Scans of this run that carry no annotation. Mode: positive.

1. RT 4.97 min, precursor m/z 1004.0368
229.1589; 163 / 286.1786; 167 / 348.1958; 134
461.1971; 154 / 522.9008; 284 / 536.3062; 134
791.6677; 170 / 791.7516; 134 / 798.7446; 144
842.1213; 157 / 858.4457; 163 / 875.5744; 212
880.3627; 134 / 880.6521; 127 / 882.6436; 134
944.0056; 1000 / 945.0084; 477 / 960.4472; 206

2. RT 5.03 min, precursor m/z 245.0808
97.9931; 529 / 114.9205; 546 / 152.9543; 1000
155.0710; 588 / 158.9738; 479 / 169.9936; 546
170.9161; 513 / 176.9018; 723 / 182.9649; 546
189.0556; 513 / 199.9318; 462 / 203.9193; 471
209.9398; 428 / 221.9291; 555 / 223.9557; 681
231.9330; 571 / 239.9423; 529 / 241.9406; 454

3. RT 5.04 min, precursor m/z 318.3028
114.1112; 489 / 132.1047; 719 / 134.9456; 425
158.9362; 403 / 162.8820; 453 / 191.0062; 525
194.9153; 439 / 207.8773; 496 / 213.8973; 525
215.8899; 878 / 219.1391; 432 / 232.9342; 417
235.9846; 525 / 260.9135; 439 / 269.9235; 590
271.9273; 460 / 276.8691; 475 / 318.3067; 1000

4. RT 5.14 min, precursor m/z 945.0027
120.0827; 756 / 155.0883; 743 / 158.9613; 577
181.0639; 602 / 229.1228; 731 / 244.1342; 679
322.2958; 1000 / 354.1443; 782 / 358.1517; 602
420.2385; 628 / 518.2148; 667 / 623.2691; 602
702.7076; 846 / 761.4876; 628 / 813.6342; 743
819.6570; 590 / 851.1840; 641 / 901.4921; 885

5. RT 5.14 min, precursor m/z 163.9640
97.9587; 406 / 104.0068; 469 / 106.9626; 366
111.9614; 354 / 115.9718; 474 / 116.9353; 400
123.0228; 400 / 124.9733; 514 / 131.0660; 366
133.9796; 606 / 134.0977; 337 / 134.9795; 446
135.1093; 371 / 136.0150; 349 / 142.9878; 823
143.9858; 394 / 149.1241; 1000 / 154.9595; 463

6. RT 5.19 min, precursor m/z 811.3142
110.0700; 396 / 120.0827; 305 / 169.1022; 288
221.1648; 435 / 328.2000; 333 / 425.1398; 1000
426.1389; 531 / 452.6929; 299 / 497.3533; 345
511.2569; 277 / 553.2653; 367 / 616.3375; 328
651.7285; 356 / 652.3180; 316 / 656.3295; 362
674.1461; 316 / 717.2693; 294 / 737.7042; 288

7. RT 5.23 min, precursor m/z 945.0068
168.0686; 775 / 218.0857; 775 / 237.1386; 845
273.1562; 549 / 329.1922; 704 / 331.1559; 746
343.1340; 676 / 426.2079; 648 / 428.7343; 775
522.3185; 901 / 566.2466; 732 / 625.3427; 718
667.3116; 563 / 675.0300; 563 / 836.4250; 606
850.7253; 662 / 942.5280; 620 / 945.0099; 1000

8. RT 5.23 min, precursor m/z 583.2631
183.0995; 267 / 304.1417; 259 / 343.1422; 487
359.8788; 284 / 362.8790; 354 / 385.1539; 263
409.1664; 237 / 411.9206; 254 / 429.8600; 336
444.7924; 259 / 462.7899; 250 / 463.7950; 293
475.8387; 250 / 477.9423; 284 / 480.8443; 384
482.8408; 259 / 552.7598; 276 / 583.2595; 1000

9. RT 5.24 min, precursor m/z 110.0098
51.6574; 1000

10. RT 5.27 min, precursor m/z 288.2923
106.0860; 1000 / 159.9766; 540 / 162.9480; 532
173.0091; 460 / 179.9569; 548 / 185.9082; 500
198.9200; 556 / 214.9260; 476 / 221.9321; 500
229.9459; 571 / 242.9234; 603 / 248.9370; 532
250.7332; 516 / 252.9395; 548 / 253.9230; 484
260.0453; 587 / 271.9241; 508 / 288.2941; 833

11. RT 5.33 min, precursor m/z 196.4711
113.9667; 121 / 116.9347; 110 / 123.0118; 127
126.9520; 127 / 131.9561; 136 / 134.9416; 125
138.9509; 265 / 152.9536; 215 / 154.0788; 127
156.9637; 719 / 157.9817; 138 / 158.9722; 136
161.9612; 164 / 162.9810; 178 / 168.1279; 112
171.9610; 116 / 174.9740; 1000 / 192.9866; 178

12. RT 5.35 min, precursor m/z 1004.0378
104.0514; 412 / 120.0783; 321 / 120.0936; 388
150.0564; 309 / 168.0712; 285 / 185.0950; 442
194.1131; 285 / 212.1341; 485 / 217.8477; 382
223.0185; 309 / 424.7013; 297 / 501.2712; 412
705.3691; 345 / 794.7841; 352 / 843.6351; 691
930.5906; 424 / 944.0054; 1000 / 945.0085; 479

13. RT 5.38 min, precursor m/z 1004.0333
120.0848; 325 / 121.0792; 283 / 137.0848; 355
175.1175; 422 / 200.1035; 404 / 203.1073; 295
398.2501; 343 / 568.3464; 307 / 789.6922; 277
794.4159; 349 / 832.9464; 404 / 841.9712; 349
848.1210; 331 / 888.9814; 440 / 891.8141; 446
939.3718; 361 / 944.0076; 1000 / 945.0009; 271

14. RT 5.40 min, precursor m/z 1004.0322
136.0754; 277 / 255.1009; 339 / 337.1256; 299
355.2350; 311 / 381.2152; 328 / 456.7713; 294
711.9916; 282 / 737.4340; 322 / 782.6829; 288
785.6929; 373 / 842.0983; 299 / 855.0263; 299
877.1062; 266 / 922.0137; 333 / 943.9930; 1000
944.7411; 305 / 945.0226; 407 / 966.3959; 305

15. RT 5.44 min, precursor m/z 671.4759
117.0704; 168 / 129.1025; 871 / 186.1256; 806
187.1244; 335 / 243.1463; 326 / 327.8936; 241
356.2335; 168 / 386.2522; 177 / 437.2027; 168
453.3522; 729 / 454.3555; 350 / 485.3192; 174
548.4205; 288 / 554.7643; 171 / 566.1519; 174
566.4337; 735 / 567.4208; 268 / 671.4788; 1000

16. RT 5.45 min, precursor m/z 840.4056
140.1426; 439 / 219.1185; 675 / 222.1841; 374
251.1243; 488 / 252.1249; 374 / 334.1577; 463
350.1742; 471 / 408.1540; 406 / 451.3051; 447
509.2199; 382 / 597.7541; 439 / 643.9883; 553
644.0287; 1000 / 711.1475; 366 / 713.7664; 496
714.7504; 528 / 722.4220; 463 / 820.3580; 455

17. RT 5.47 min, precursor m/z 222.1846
108.9953; 272 / 116.9352; 464 / 122.9489; 264
134.9468; 710 / 135.9394; 323 / 136.9401; 255
138.9647; 255 / 140.9623; 353 / 149.0269; 268
152.9550; 455 / 158.9731; 392 / 166.0339; 332
170.9696; 251 / 174.9926; 264 / 176.9822; 1000
193.9412; 285 / 200.9360; 285 / 205.9535; 238

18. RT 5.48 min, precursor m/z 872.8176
104.0565; 161 / 118.0894; 362 / 187.1452; 314
189.0693; 188 / 215.1413; 202 / 249.1292; 532
284.1453; 163 / 306.1520; 1000 / 307.1643; 275
343.1984; 645 / 344.2096; 211 / 463.2511; 362
534.7975; 243 / 575.3431; 177 / 616.8367; 312
722.4177; 241 / 790.1190; 268 / 793.4481; 218

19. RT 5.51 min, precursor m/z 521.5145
168.9754; 396 / 337.8861; 335 / 340.1177; 342
409.1811; 1000 / 410.1815; 604 / 412.3488; 402
413.5095; 354 / 424.4780; 415 / 451.4952; 439
458.3038; 463 / 462.1806; 378 / 463.5122; 372
477.0507; 433 / 488.2655; 342 / 497.4554; 348
498.4919; 555 / 500.0110; 342 / 507.5008; 366

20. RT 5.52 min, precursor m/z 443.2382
109.1054; 224 / 165.9544; 237 / 230.9343; 267
231.0881; 224 / 258.8880; 216 / 265.1375; 254
302.1795; 250 / 311.8982; 220 / 322.8570; 289
323.0465; 233 / 328.8926; 233 / 331.8298; 228
337.8752; 280 / 340.8742; 228 / 347.8505; 233
416.0305; 246 / 434.8507; 233 / 443.2356; 1000

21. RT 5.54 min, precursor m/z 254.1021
91.0594; 533 / 97.9971; 541 / 99.9891; 484
129.0980; 451 / 160.0471; 459 / 181.0585; 590
191.9370; 459 / 194.9125; 697 / 198.9284; 475
202.9315; 500 / 205.9592; 549 / 210.9560; 664
213.9584; 484 / 229.9188; 549 / 230.9354; 459
234.9430; 976 / 239.9396; 1000 / 240.9387; 533

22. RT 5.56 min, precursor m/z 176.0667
95.0001; 278 / 97.9938; 314 / 116.9842; 273
117.9506; 340 / 121.0316; 902 / 126.0053; 325
134.0124; 299 / 134.9451; 283 / 138.9526; 990
144.9996; 278 / 149.0585; 902 / 153.9775; 309
156.9641; 1000 / 158.9732; 283 / 162.9760; 351
165.9980; 314 / 167.9731; 273 / 172.9568; 330

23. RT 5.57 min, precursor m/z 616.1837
149.0585; 339 / 201.0957; 322 / 357.8806; 344
396.3143; 306 / 405.0104; 333 / 437.1996; 539
437.8231; 311 / 451.9184; 333 / 462.5615; 361
473.1985; 361 / 479.8150; 333 / 482.8102; 400
499.3659; 378 / 503.1399; 311 / 541.3185; 406
557.1058; 367 / 557.1695; 311 / 616.1862; 1000

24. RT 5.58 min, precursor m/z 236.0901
99.9851; 590 / 107.0859; 752 / 128.9895; 487
132.0430; 556 / 134.9430; 820 / 141.0369; 564
152.9593; 479 / 156.9178; 573 / 161.0103; 479
169.0556; 487 / 182.9460; 598 / 183.9407; 692
186.9218; 598 / 191.9370; 479 / 211.0659; 573
215.0310; 530 / 218.9388; 1000 / 228.9631; 564

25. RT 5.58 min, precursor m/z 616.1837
101.0726; 149 / 119.0946; 149 / 170.1260; 179
432.8485; 129 / 437.1966; 1000 / 438.2036; 228
440.1916; 131 / 453.6674; 141 / 461.8127; 161
473.8005; 144 / 497.3178; 141 / 515.3103; 141
554.7549; 159 / 557.1750; 201 / 574.8126; 131
597.2092; 146 / 599.1319; 129 / 616.1769; 759

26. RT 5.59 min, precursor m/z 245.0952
98.9760; 280 / 100.0786; 182 / 105.0710; 361
107.0863; 918 / 110.9747; 628 / 119.0858; 478
124.9921; 370 / 135.0811; 1000 / 147.0382; 375
155.0032; 269 / 156.0437; 185 / 161.0659; 277
165.9262; 188 / 169.1591; 185 / 191.9425; 209
199.1446; 179 / 201.9489; 234 / 202.9428; 196

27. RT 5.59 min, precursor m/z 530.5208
119.0866; 1000 / 120.0892; 238 / 133.0649; 264
154.0022; 243 / 159.1244; 298 / 287.0243; 243
320.3693; 238 / 351.1134; 247 / 386.8626; 332
392.8827; 268 / 403.0382; 247 / 405.4551; 260
437.2000; 770 / 438.2057; 443 / 453.1546; 255
461.9068; 294 / 487.1667; 255 / 498.4902; 289

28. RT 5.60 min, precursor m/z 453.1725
119.0859; 313 / 159.0968; 335 / 197.0327; 335
198.0312; 335 / 231.0457; 319 / 240.0498; 362
240.9696; 330 / 275.9691; 308 / 278.9958; 427
296.8478; 313 / 316.8985; 335 / 319.0918; 351
335.7531; 459 / 356.8573; 313 / 368.8899; 308
370.8917; 497 / 385.8768; 351 / 453.1729; 1000

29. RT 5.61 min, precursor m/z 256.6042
98.9753; 216 / 101.9488; 195 / 107.0869; 602
128.9849; 420 / 134.0424; 171 / 135.0822; 1000
136.0841; 349 / 136.9915; 216 / 140.9887; 336
155.0025; 180 / 158.9324; 206 / 158.9981; 180
169.0551; 334 / 177.0882; 250 / 198.9200; 265
207.0145; 186 / 216.9334; 212 / 234.9448; 176

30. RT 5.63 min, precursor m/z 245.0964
96.0212; 269 / 98.9774; 371 / 107.0849; 943
123.0345; 359 / 124.9940; 596 / 133.0993; 396
135.0824; 1000 / 169.0453; 282 / 173.9348; 286
178.0557; 298 / 180.9140; 273 / 180.9675; 265
181.0752; 282 / 189.1322; 282 / 194.9180; 257
198.9453; 278 / 219.2128; 269 / 221.9469; 261

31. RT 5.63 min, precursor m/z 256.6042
105.0734; 291 / 107.0886; 797 / 133.9848; 388
135.0797; 1000 / 152.0401; 325 / 154.9988; 464
156.0490; 283 / 178.0594; 557 / 191.0231; 274
197.0103; 279 / 198.9245; 342 / 217.9681; 287
221.9291; 717 / 226.9289; 304 / 230.9350; 295
234.9415; 696 / 236.9541; 473 / 240.9603; 287

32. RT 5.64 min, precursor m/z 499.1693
119.0837; 256 / 185.0126; 436 / 203.0245; 170
227.0567; 245 / 249.0846; 183 / 277.0761; 337
278.3115; 172 / 319.0893; 245 / 322.3994; 188
329.3403; 177 / 365.0907; 420 / 395.8706; 165
437.1985; 1000 / 452.1595; 177 / 453.1639; 392
454.1677; 261 / 471.1728; 214 / 489.1873; 167

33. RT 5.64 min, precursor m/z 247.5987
98.9764; 386 / 105.0311; 457 / 107.0873; 1000
135.0817; 522 / 136.9940; 538 / 144.9349; 370
146.0632; 451 / 149.0367; 348 / 179.9996; 348
181.0666; 777 / 195.9307; 457 / 201.9461; 380
204.9266; 408 / 205.9421; 375 / 209.0813; 353
212.9436; 418 / 222.9294; 391 / 230.9429; 418

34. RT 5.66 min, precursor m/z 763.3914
101.0746; 391 / 120.0827; 384 / 187.1445; 1000
216.1385; 384 / 225.1217; 436 / 270.1515; 421
343.1964; 902 / 349.1918; 466 / 394.1658; 414
414.1937; 511 / 453.1800; 428 / 500.7722; 398
584.4288; 414 / 624.6959; 421 / 624.8551; 489
686.6985; 376 / 699.7722; 428 / 761.5865; 391

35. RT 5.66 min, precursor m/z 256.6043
107.0856; 529 / 119.0902; 420 / 128.9918; 433
135.0788; 713 / 159.0004; 401 / 169.0530; 873
170.0222; 414 / 171.0384; 414 / 189.0392; 503
203.0243; 439 / 203.9221; 452 / 222.9254; 433
226.9199; 427 / 226.9679; 427 / 234.9451; 1000
235.9379; 401 / 236.9500; 408 / 252.9495; 522

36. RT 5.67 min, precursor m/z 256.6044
82.0220; 404 / 107.0889; 778 / 114.0347; 433
135.0818; 1000 / 136.9334; 409 / 149.9979; 450
169.0561; 398 / 181.0719; 409 / 193.9578; 450
198.9200; 515 / 199.9149; 409 / 213.9206; 409
216.9350; 643 / 221.9321; 456 / 230.9411; 456
231.9330; 438 / 234.9411; 544 / 241.0052; 409

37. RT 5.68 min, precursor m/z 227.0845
101.9536; 592 / 102.0111; 375 / 105.0710; 277
107.0839; 293 / 110.9802; 359 / 117.9580; 277
135.0824; 391 / 143.9981; 1000 / 158.9738; 473
163.1106; 293 / 167.0098; 277 / 167.0896; 304
177.0851; 299 / 185.1086; 337 / 186.9490; 337
193.0747; 293 / 193.9662; 370 / 201.9857; 310

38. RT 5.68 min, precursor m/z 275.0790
110.9760; 553 / 123.0427; 409 / 135.0820; 1000
159.0064; 421 / 169.0568; 403 / 170.9583; 440
171.9897; 434 / 194.9367; 415 / 198.9649; 459
203.0534; 472 / 212.9274; 415 / 224.8978; 409
229.9092; 428 / 230.9388; 610 / 234.9585; 403
251.9290; 421 / 260.9414; 403 / 261.9132; 447

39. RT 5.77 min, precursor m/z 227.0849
98.9752; 535 / 101.9549; 965 / 108.0912; 491
110.9739; 597 / 117.0704; 500 / 133.0672; 544
134.0332; 562 / 134.0677; 553 / 135.0822; 1000
142.9769; 491 / 143.9958; 921 / 152.9396; 623
156.9842; 509 / 179.9703; 737 / 181.1094; 491
183.9380; 579 / 184.9705; 754 / 186.9599; 544

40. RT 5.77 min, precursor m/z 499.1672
159.0019; 406 / 175.0297; 406 / 185.0163; 673
201.0082; 582 / 203.0241; 794 / 204.0216; 533
225.9377; 394 / 231.0216; 1000 / 233.0569; 436
269.0919; 485 / 289.0737; 424 / 293.9949; 424
319.0903; 527 / 365.0899; 836 / 372.8490; 400
392.8709; 418 / 416.4529; 442 / 472.1731; 582

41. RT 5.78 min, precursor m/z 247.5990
107.0866; 721 / 114.0331; 218 / 132.0360; 218
135.0827; 1000 / 136.0891; 602 / 141.0464; 238
142.0574; 316 / 156.0390; 238 / 157.0101; 224
158.9952; 238 / 161.0659; 221 / 163.0522; 218
182.9359; 259 / 191.0277; 252 / 191.9425; 228
231.9330; 241 / 238.9103; 235 / 245.9442; 224

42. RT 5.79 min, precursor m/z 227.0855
98.9764; 427 / 105.0302; 327 / 107.0865; 1000
116.9520; 427 / 123.0405; 322 / 124.0359; 327
125.0175; 336 / 127.0059; 313 / 128.9874; 460
130.0223; 318 / 135.0799; 739 / 140.9854; 303
144.0004; 578 / 152.9519; 313 / 155.9247; 303
193.9495; 375 / 200.9455; 370 / 209.9340; 360

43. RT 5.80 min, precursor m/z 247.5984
98.9762; 298 / 105.0282; 152 / 105.0712; 154
107.0873; 1000 / 108.0882; 177 / 110.9764; 329
114.0353; 185 / 135.0821; 902 / 136.9930; 168
140.9864; 259 / 141.0385; 142 / 143.0399; 143
147.0408; 247 / 149.0602; 180 / 156.0457; 146
169.0520; 155 / 181.0705; 188 / 185.0150; 146

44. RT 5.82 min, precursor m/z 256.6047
91.0537; 292 / 97.9925; 242 / 105.0261; 273
111.0137; 242 / 135.0827; 1000 / 149.0533; 431
156.0440; 277 / 159.0039; 258 / 159.0466; 246
165.8878; 281 / 167.0136; 254 / 182.9514; 261
196.9405; 258 / 227.9164; 315 / 230.9338; 308
232.9433; 281 / 234.9443; 427 / 236.9495; 304

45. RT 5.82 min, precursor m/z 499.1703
169.0582; 739 / 173.0182; 1000 / 233.0528; 809
249.0312; 982 / 258.9680; 539 / 269.0779; 652
294.0918; 617 / 307.8938; 539 / 309.8560; 652
311.0885; 583 / 319.0858; 792 / 337.0949; 861
353.8447; 739 / 361.2884; 870 / 437.1893; 539
438.1996; 557 / 439.4612; 565 / 472.1817; 887

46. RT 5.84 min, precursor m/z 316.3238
106.0866; 406 / 107.0902; 312 / 139.0069; 318
141.0369; 359 / 186.9218; 459 / 187.0987; 329
198.9565; 341 / 209.9427; 359 / 210.9098; 318
227.9795; 335 / 242.9415; 318 / 258.9136; 341
267.9187; 318 / 269.9226; 376 / 270.9077; 459
281.0306; 335 / 296.9241; 347 / 316.3218; 1000

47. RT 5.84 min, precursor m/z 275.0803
107.0855; 466 / 110.9739; 261 / 126.0343; 284
135.0822; 1000 / 149.0561; 284 / 152.9488; 443
152.9666; 303 / 154.9768; 246 / 160.0471; 458
169.0527; 352 / 185.0122; 390 / 186.9626; 269
203.0289; 367 / 230.9399; 307 / 231.9351; 345
232.9324; 318 / 256.9032; 261 / 272.0455; 284

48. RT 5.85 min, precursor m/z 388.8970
135.1183; 335 / 136.9247; 604 / 149.0251; 956
154.9404; 352 / 167.0367; 330 / 178.0637; 335
199.9937; 346 / 223.1136; 401 / 275.9658; 341
288.9426; 341 / 305.1039; 500 / 309.1977; 335
312.8867; 346 / 323.1232; 1000 / 330.3869; 434
341.1362; 736 / 342.1431; 539 / 365.8802; 396

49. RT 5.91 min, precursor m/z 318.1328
106.0878; 108 / 149.0610; 106 / 167.9706; 86
180.9473; 139 / 198.9677; 110 / 200.0922; 91
211.0977; 91 / 218.9094; 99 / 222.8982; 94
230.9270; 86 / 248.9464; 115 / 251.9132; 86
273.0378; 88 / 275.9162; 91 / 281.9121; 119
289.9211; 87 / 298.3157; 139 / 316.3233; 1000

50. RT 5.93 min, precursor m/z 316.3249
106.0880; 516 / 135.0836; 288 / 186.9222; 297
193.0553; 274 / 231.9269; 269 / 237.8870; 247
248.1213; 260 / 254.0404; 251 / 260.9254; 306
268.9197; 242 / 269.9329; 324 / 271.9241; 306
279.9141; 324 / 282.9121; 279 / 298.3120; 502
298.8846; 329 / 299.3200; 242 / 316.3248; 1000

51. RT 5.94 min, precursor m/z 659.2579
109.9719; 341 / 356.2673; 357 / 402.3833; 385
444.9645; 357 / 467.8456; 341 / 478.1729; 330
479.1893; 1000 / 479.7757; 308 / 481.2023; 868
497.2013; 725 / 498.0326; 335 / 498.2142; 555
501.4940; 417 / 501.8952; 302 / 527.7679; 330
545.0896; 308 / 567.7678; 319 / 573.7777; 319

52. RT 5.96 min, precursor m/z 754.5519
129.1003; 180 / 144.1119; 193 / 238.1234; 186
285.1629; 190 / 318.1540; 169 / 324.1635; 169
332.9655; 180 / 383.2853; 281 / 437.2167; 183
438.2229; 200 / 469.3491; 200 / 480.8662; 197
519.2846; 210 / 638.1934; 180 / 644.0338; 281
652.4400; 173 / 659.1061; 224 / 754.5506; 1000

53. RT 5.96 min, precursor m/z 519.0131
125.0064; 116 / 184.0753; 1000 / 185.0797; 217
233.0497; 118 / 247.1191; 106 / 337.2769; 503
338.2932; 111 / 366.8592; 139 / 369.3793; 121
387.1328; 137 / 417.2411; 118 / 433.4822; 118
442.4995; 146 / 443.0062; 132 / 451.5017; 127
455.7893; 114 / 498.5035; 120 / 507.5005; 208

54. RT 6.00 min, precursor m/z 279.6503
101.9529; 111 / 112.9907; 236 / 125.0005; 283
136.9333; 193 / 154.9402; 144 / 162.9483; 187
166.0659; 96 / 181.0276; 187 / 184.0747; 1000
192.9606; 106 / 201.9574; 78 / 236.9487; 95
239.0981; 84 / 240.0387; 122 / 240.1009; 502
241.1008; 114 / 241.1302; 94 / 250.1159; 84

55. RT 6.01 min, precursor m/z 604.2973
104.1096; 630 / 119.8560; 347 / 131.0523; 312
205.1974; 318 / 239.9758; 330 / 394.9288; 405
443.1926; 486 / 444.2021; 358 / 453.1970; 491
466.7270; 382 / 473.8135; 318 / 485.2797; 318
499.2254; 399 / 500.8302; 335 / 502.2675; 445
566.7819; 353 / 574.2831; 330 / 604.3058; 1000

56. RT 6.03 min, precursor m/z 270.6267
111.0200; 265 / 135.0859; 277 / 136.9322; 1000
154.9441; 769 / 188.9598; 254 / 192.9143; 238
201.9489; 265 / 204.9181; 250 / 208.0093; 300
209.0468; 238 / 210.1330; 227 / 212.9349; 300
213.0889; 227 / 223.8991; 261 / 228.9765; 396
229.9882; 231 / 237.9331; 258 / 267.1212; 246

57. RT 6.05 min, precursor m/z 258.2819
123.0405; 223 / 142.9888; 241 / 145.0524; 255
154.9496; 223 / 160.9952; 223 / 187.9108; 270
200.9274; 314 / 201.9546; 263 / 206.9544; 248
218.9390; 387 / 222.9472; 259 / 234.9395; 438
236.9533; 1000 / 240.9418; 507 / 241.9463; 234
252.9518; 226 / 254.9574; 569 / 256.2985; 372

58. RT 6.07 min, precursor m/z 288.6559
112.9927; 320 / 120.9654; 447 / 125.0031; 402
133.0397; 233 / 154.9669; 271 / 167.0047; 237
171.9245; 267 / 180.9589; 602 / 184.0765; 1000
205.0349; 241 / 222.9115; 293 / 228.9872; 293
238.0040; 312 / 239.9419; 259 / 243.9290; 248
244.9402; 259 / 256.0107; 293 / 256.0190; 278

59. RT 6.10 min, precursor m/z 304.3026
92.0592; 817 / 107.0468; 496 / 123.9894; 496
124.9995; 513 / 133.1039; 504 / 136.9288; 530
172.9515; 591 / 184.0769; 931 / 194.9125; 591
194.9486; 617 / 203.9193; 617 / 212.2369; 887
214.2496; 504 / 224.8938; 748 / 230.9278; 522
246.0534; 539 / 257.9506; 504 / 261.9326; 1000

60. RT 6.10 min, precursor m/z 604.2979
104.1085; 966 / 146.9859; 479 / 164.0626; 493
319.1934; 425 / 337.2828; 555 / 339.3034; 384
404.8462; 384 / 427.8323; 534 / 430.4998; 452
434.8548; 438 / 443.1947; 521 / 473.2067; 445
484.8278; 384 / 486.8856; 377 / 502.2722; 767
503.2772; 404 / 558.2905; 1000 / 562.9411; 452

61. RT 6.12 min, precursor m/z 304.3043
91.0535; 702 / 152.0573; 418 / 158.9437; 397
196.9126; 397 / 207.8917; 440 / 211.0254; 418
212.2400; 1000 / 213.2467; 489 / 213.8885; 454
214.2554; 440 / 217.8859; 525 / 224.8919; 390
232.9342; 433 / 252.9408; 390 / 260.9343; 390
262.9234; 404 / 270.0567; 567 / 272.9227; 397

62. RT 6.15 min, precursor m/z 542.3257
104.1067; 696 / 150.9698; 376 / 184.0763; 497
199.0857; 376 / 216.9820; 365 / 217.0201; 508
335.9428; 420 / 336.8918; 365 / 337.2769; 370
338.2924; 326 / 392.4687; 337 / 396.9841; 365
442.4888; 795 / 451.4971; 448 / 480.9971; 326
483.2510; 1000 / 498.1546; 348 / 498.4902; 343

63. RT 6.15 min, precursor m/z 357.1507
134.9448; 455 / 166.9455; 379 / 196.9153; 448
212.9235; 379 / 223.8991; 379 / 230.9358; 600
231.9330; 524 / 242.9167; 379 / 251.9100; 448
256.8905; 455 / 257.8515; 400 / 260.8739; 524
261.1472; 427 / 267.9350; 421 / 285.0216; 393
290.9012; 1000 / 310.9008; 448 / 312.9008; 476

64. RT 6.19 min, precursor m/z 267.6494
113.0009; 330 / 125.0004; 340 / 130.0246; 335
134.9379; 335 / 136.9311; 452 / 139.0304; 665
152.1432; 330 / 158.9914; 319 / 184.0818; 1000
188.9571; 324 / 192.9641; 372 / 194.9167; 340
198.9593; 330 / 200.9518; 351 / 201.9461; 319
203.9165; 383 / 222.9442; 346 / 245.0991; 314

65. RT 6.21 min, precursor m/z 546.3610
104.1103; 62 / 120.9654; 66 / 135.0073; 75
153.1316; 63 / 156.1534; 61 / 184.0757; 1000
185.0825; 100 / 208.0006; 252 / 209.0036; 69
247.2411; 70 / 339.2898; 206 / 363.2797; 93
459.2502; 62 / 473.1949; 63 / 485.4463; 73
487.2194; 86 / 502.2118; 66 / 505.2268; 66

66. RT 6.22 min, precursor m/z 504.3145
123.0780; 260 / 163.1529; 602 / 182.9972; 285
184.0757; 244 / 216.0649; 293 / 279.1454; 240
298.9775; 268 / 339.2922; 541 / 340.2991; 402
363.2891; 1000 / 363.3530; 317 / 364.3058; 252
370.8687; 252 / 370.9071; 325 / 392.8750; 248
396.8295; 260 / 414.7407; 268 / 459.2501; 512

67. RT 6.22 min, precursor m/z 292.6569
104.1205; 403 / 122.9522; 419 / 124.9980; 504
142.0219; 1000 / 144.9828; 442 / 184.0760; 403
194.9116; 457 / 198.0004; 496 / 204.9209; 558
204.9409; 496 / 230.9338; 729 / 234.9036; 527
242.9074; 465 / 248.0022; 566 / 255.0056; 512
260.9157; 473 / 269.9216; 550 / 274.8264; 465

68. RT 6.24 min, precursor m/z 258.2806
102.9267; 206 / 112.9238; 209 / 118.9208; 737
124.9753; 247 / 136.9307; 1000 / 143.0412; 209
154.9445; 671 / 158.9362; 199 / 172.9607; 408
178.9146; 209 / 193.0581; 196 / 218.9445; 348
228.9361; 240 / 228.9735; 285 / 230.9338; 263
234.9435; 465 / 236.9501; 475 / 254.9587; 275

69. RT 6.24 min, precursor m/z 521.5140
104.1074; 275 / 173.0275; 264 / 184.0723; 409
184.0946; 228 / 203.9960; 243 / 325.6738; 246
339.2966; 1000 / 340.2956; 330 / 395.4669; 250
424.4963; 221 / 428.8786; 221 / 442.4903; 221
451.4912; 395 / 459.2492; 301 / 460.2534; 554
498.5041; 239 / 507.5153; 373 / 509.4944; 225

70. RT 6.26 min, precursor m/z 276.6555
97.0262; 205 / 112.9909; 424 / 114.9675; 194
124.0803; 194 / 136.9357; 229 / 158.0367; 226
177.8938; 201 / 184.0770; 1000 / 192.9420; 299
198.9565; 215 / 212.9479; 215 / 228.9782; 365
230.9308; 212 / 243.9041; 208 / 248.9433; 243
251.9258; 226 / 257.9762; 212 / 267.0627; 201

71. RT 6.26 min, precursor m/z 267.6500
104.1097; 439 / 112.9915; 439 / 118.9220; 218
121.0201; 159 / 124.9988; 318 / 154.9407; 203
162.9440; 233 / 180.9592; 489 / 184.0743; 1000
192.9604; 469 / 198.9699; 323 / 199.9853; 179
212.9378; 166 / 222.0351; 201 / 228.9451; 213
239.2426; 169 / 246.9909; 164 / 253.0137; 171

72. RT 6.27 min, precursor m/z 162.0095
88.9542; 530 / 97.9577; 599 / 97.9971; 409
115.9704; 864 / 116.9326; 333 / 121.0924; 402
122.0293; 424 / 122.9610; 311 / 124.9753; 439
133.9779; 424 / 134.0954; 447 / 134.9439; 530
134.9911; 477 / 135.1095; 1000 / 138.9647; 386
146.0656; 508 / 147.0872; 371 / 148.0955; 439

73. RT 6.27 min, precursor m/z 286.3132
104.1077; 382 / 112.9916; 1000 / 118.9225; 193
125.0010; 246 / 136.9317; 476 / 149.0342; 181
156.9777; 163 / 162.9493; 484 / 172.9502; 179
180.9563; 553 / 184.0753; 649 / 185.0734; 209
192.9590; 280 / 198.9679; 213 / 210.9664; 209
210.9936; 150 / 228.9746; 159 / 254.9960; 157

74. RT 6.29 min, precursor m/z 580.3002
104.1073; 1000 / 106.0505; 170 / 135.0073; 180
240.0591; 148 / 351.3670; 183 / 417.0420; 150
419.1920; 183 / 437.2131; 148 / 465.2019; 211
475.2118; 185 / 478.2642; 509 / 478.3266; 150
479.2484; 153 / 482.7358; 145 / 485.3060; 145
496.2488; 170 / 499.9131; 188 / 534.2838; 180

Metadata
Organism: Homo sapiens
Acquired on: maXis
Material: sputum
Clinical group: cystic fibrosis
Method: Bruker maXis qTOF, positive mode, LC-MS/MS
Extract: ethyl acetate then methanol
Dataset: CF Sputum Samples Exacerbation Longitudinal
